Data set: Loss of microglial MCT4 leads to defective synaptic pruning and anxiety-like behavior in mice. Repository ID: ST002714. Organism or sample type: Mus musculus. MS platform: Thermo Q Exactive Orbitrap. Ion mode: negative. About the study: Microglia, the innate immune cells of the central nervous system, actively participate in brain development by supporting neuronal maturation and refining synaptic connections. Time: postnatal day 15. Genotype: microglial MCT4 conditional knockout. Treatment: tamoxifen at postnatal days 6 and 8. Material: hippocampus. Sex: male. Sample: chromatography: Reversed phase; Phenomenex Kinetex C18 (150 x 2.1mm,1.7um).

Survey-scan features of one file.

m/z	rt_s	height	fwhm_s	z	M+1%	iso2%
225.113	115	7.7e3	3	-	-	-
150.001	115	8.9e4	2	-	-	-
323.190	115	2.5e4	2	-	-	-
371.083	115	2.0e4	4	-	-	-
389.330	115	7.2e3	3	-	-	-
253.217	115	6.7e3	6	-	-	-
273.134	115	6.7e3	7	-	-	-
708.347	115	9.5e4	3	3	102	-
866.591	115	7.9e4	10	1	40	13
307.194	115	7.7e4	2	1	16	-
357.122	115	7.7e4	8	-	-	-
834.529	115	7.4e4	9	-	-	-
429.180	115	7.3e4	8	1	25	-
125.899	115	7.0e4	8	-	-	-
371.138	115	5.0e4	12	1	25	11
864.576	115	4.5e4	13	1	59	-
443.195	115	4.4e4	13	-	-	-
213.149	115	4.3e4	3	-	-	-
852.575	115	4.2e4	10	1	56	-
329.288	115	4.2e4	7	1	20	-
850.560	115	3.7e4	10	1	39	-
311.117	115	3.0e4	8	-	-	-
436.283	115	2.9e4	3	-	-	-
818.592	115	2.8e4	6	1	35	-
367.159	115	2.5e4	10	-	-	-
842.584	115	2.5e4	12	-	-	-
409.236	115	2.2e4	2	-	-	-
722.513	115	2.0e4	14	-	-	-
353.216	115	1.9e4	3	-	-	-
767.542	115	1.8e4	12	-	-	-
804.575	115	1.7e4	10	1	51	-
836.539	115	1.6e4	9	-	-	-
134.864	115	1.4e4	9	-	-	-
844.607	115	1.3e4	8	1	67	-
219.087	115	1.2e4	5	-	-	-
412.171	115	1.2e4	10	-	-	-
296.085	115	1.1e4	7	-	-	-
407.187	115	1.1e4	2	-	-	-
299.115	115	9.4e3	4	-	-	-
445.137	115	9.2e3	9	-	-	-
890.591	115	9.1e3	13	-	-	-
417.267	115	9.0e3	11	-	-	-
119.016	115	8.6e3	5	-	-	-
854.497	115	8.5e3	8	-	-	-
153.091	115	8.3e3	3	-	-	-
227.201	115	8.2e3	6	-	-	-
373.186	115	6.8e3	5	-	-	-
93.399	115	6.7e3	9	-	-	-
788.546	115	6.3e3	5	-	-	-
269.176	115	6.2e3	5	-	-	-
153.991	115	5.4e3	6	-	-	-
599.320	116	4.3e4	1	-	-	-
215.165	116	1.9e4	5	-	-	-
403.195	116	7.7e3	3	-	-	-
776.582	116	7.4e3	7	-	-	-
455.267	116	7.1e3	25	-	-	-
337.205	116	6.3e4	2	-	-	-
236.096	116	7.0e3	5	-	-	-
578.346	116	6.5e3	2	-	-	-
417.210	117	2.5e4	2	-	-	-
524.299	117	2.0e4	3	-	-	-
152.034	117	1.7e4	3	-	-	-
279.091	117	7.9e3	6	-	-	-
149.993	117	7.7e3	9	-	-	-
133.990	117	4.6e3	4	-	-	-
222.102	117	4.4e3	8	-	-	-
841.579	117	9.0e4	11	-	-	-
282.207	117	6.5e4	4	1	18	-
321.210	117	4.1e4	2	-	-	-
221.103	117	4.1e4	16	-	-	-
411.169	117	3.9e4	18	-	-	-
446.170	117	3.8e4	7	1	31	-
835.532	117	3.3e4	9	-	-	-
882.528	117	2.1e4	10	-	-	-
281.124	117	1.8e4	7	-	-	-
358.123	117	1.3e4	8	-	-	-
810.528	117	1.3e4	8	-	-	-
444.197	117	1.3e4	11	-	-	-
791.541	117	1.2e4	13	-	-	-
155.107	117	1.2e4	10	-	-	-
391.288	117	1.1e4	23	-	-	-
832.513	117	1.0e4	9	1	43	-
723.516	117	9.8e3	10	-	-	-
375.166	117	9.0e3	3	-	-	-
357.246	117	8.7e3	16	-	-	-
854.583	117	8.1e3	7	-	-	-
528.309	117	7.9e3	4	-	-	-
786.531	117	7.7e3	5	-	-	-
879.500	117	7.3e3	9	-	-	-
229.180	117	6.9e3	3	-	-	-
343.106	117	6.4e3	5	-	-	-
355.089	117	6.3e3	6	-	-	-
341.091	117	5.7e3	5	-	-	-
426.968	117	3.5e3	5	-	-	-
608.320	118	1.1e4	4	-	-	-
403.252	118	4.2e3	11	-	-	-
375.260	118	4.2e3	16	-	-	-
462.299	118	1.2e4	3	-	-	-
437.267	118	8.6e3	7	-	-	-
634.335	118	7.6e3	3	-	-	-
